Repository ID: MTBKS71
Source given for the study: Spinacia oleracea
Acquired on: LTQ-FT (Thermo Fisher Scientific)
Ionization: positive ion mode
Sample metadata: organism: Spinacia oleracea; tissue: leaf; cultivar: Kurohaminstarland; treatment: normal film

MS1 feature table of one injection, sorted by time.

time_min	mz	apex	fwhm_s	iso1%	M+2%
46.74	614.244	1.1e4	16	-	-
46.81	660.425	1.1e4	18	33	-
46.87	308.001	1.6e4	8	-	-
46.87	1134.750	8.1e3	425	-	-
46.94	309.998	2.0e4	43	-	-
46.97	691.036	1.3e4	14	-	-
46.97	614.257	1.2e4	14	-	-
46.97	552.832	1.1e4	8	-	-
46.97	789.753	1.0e4	30	-	-
46.97	394.883	8.9e3	34	-	-
46.97	502.576	8.0e3	10	-	-
46.97	921.374	7.7e3	30	-	-
47.07	350.117	1.8e4	14	-	-
47.07	691.062	1.1e4	14	-	-
47.07	552.855	8.8e3	20	-	-
47.07	789.785	8.7e3	14	-	-
47.10	579.285	7.7e3	28	-	-
47.13	552.851	8.8e3	16	-	-
47.13	1382.085	7.9e3	14	-	-
47.17	350.117	1.8e4	64	-	-
47.17	635.432	1.6e4	22	37	-
47.17	617.422	1.5e4	24	46	-
47.17	691.023	1.2e4	20	-	-
47.17	552.822	1.0e4	20	-	-
47.20	308.001	2.2e4	39	16	-
47.20	691.051	1.4e4	10	-	-
47.20	921.394	7.7e3	18	-	-
47.20	425.267	7.6e3	20	-	-
47.23	601.427	9.4e3	14	42	-
47.26	583.416	9.3e3	14	55	-
47.30	552.833	8.8e3	14	-	-
47.33	309.998	1.7e4	14	-	-
47.33	541.616	1.0e4	26	-	-
47.36	614.233	1.1e4	14	-	-
47.36	789.724	1.1e4	10	-	-
47.36	552.814	1.1e4	12	-	-
47.40	691.013	1.3e4	12	-	-
47.40	614.242	1.1e4	31	-	-
47.40	1105.602	7.7e3	12	-	-
47.50	236.184	2.2e4	24	-	-
47.56	541.283	2.1e4	30	-	-
47.60	502.588	7.7e3	19	-	-
47.63	614.273	1.2e4	29	-	-
47.63	1105.655	1.1e4	16	-	-
47.66	308.001	1.7e4	14	-	-
47.66	691.048	1.3e4	21	-	-
47.66	789.766	1.1e4	18	-	-
47.66	552.842	1.0e4	19	-	-
47.66	812.420	7.7e3	112	-	-
47.66	921.389	7.6e3	18	-	-
47.73	691.077	1.3e4	10	-	-
47.76	353.269	8.5e3	11	-	-
47.79	425.262	8.2e3	25	-	-
47.79	502.581	7.7e3	19	-	-
47.82	469.355	1.2e4	102	27	-
47.92	691.071	1.5e4	35	-	-
47.95	541.282	2.1e4	31	-	-
47.95	614.286	1.4e4	19	-	-
47.95	552.858	1.3e4	13	-	-
47.95	789.792	1.0e4	13	-	-
47.95	394.903	9.8e3	36	-	-
47.95	502.600	9.0e3	27	-	-
47.95	1182.160	8.9e3	194	-	-
47.95	425.277	8.5e3	21	-	-
47.95	1382.100	8.3e3	17	-	-
47.95	460.721	7.9e3	13	-	-
47.98	921.419	8.8e3	27	-	-
47.98	1105.695	8.6e3	27	-	-
48.01	691.079	1.3e4	19	-	-
48.01	425.282	8.1e3	27	-	-
48.14	236.184	1.6e4	12	-	-
48.20	502.603	8.1e3	31	-	-
48.27	308.001	1.8e4	8	-	-
48.27	1382.069	8.2e3	21	-	-
48.27	921.399	7.9e3	21	-	-
48.30	541.282	1.5e4	18	-	-
48.30	691.059	1.4e4	19	-	-
48.30	789.775	1.1e4	31	-	-
48.30	552.848	1.1e4	41	-	-
48.30	394.896	1.0e4	74	-	-
48.33	350.117	1.6e4	56	-	-
48.46	236.184	1.9e4	16	-	-
48.46	394.886	7.6e3	32	-	-
48.56	308.001	2.0e4	50	-	-
48.56	614.258	1.1e4	18	-	-
48.60	236.184	1.8e4	28	12	-
48.60	789.753	8.9e3	14	-	-
48.63	614.245	1.1e4	10	-	-
48.63	691.022	1.1e4	16	-	-
48.63	552.823	9.4e3	12	-	-
48.63	1105.614	8.5e3	10	-	-
48.66	309.998	1.9e4	78	-	-
48.70	691.051	1.5e4	22	-	-
48.70	1105.668	1.1e4	10	-	-
48.70	789.769	9.9e3	14	-	-
48.70	921.389	8.5e3	28	-	-
48.73	460.416	1.7e4	63	-	-
48.73	614.271	1.4e4	57	-	-
48.77	541.282	1.7e4	54	-	-
48.87	552.839	8.8e3	20	-	-
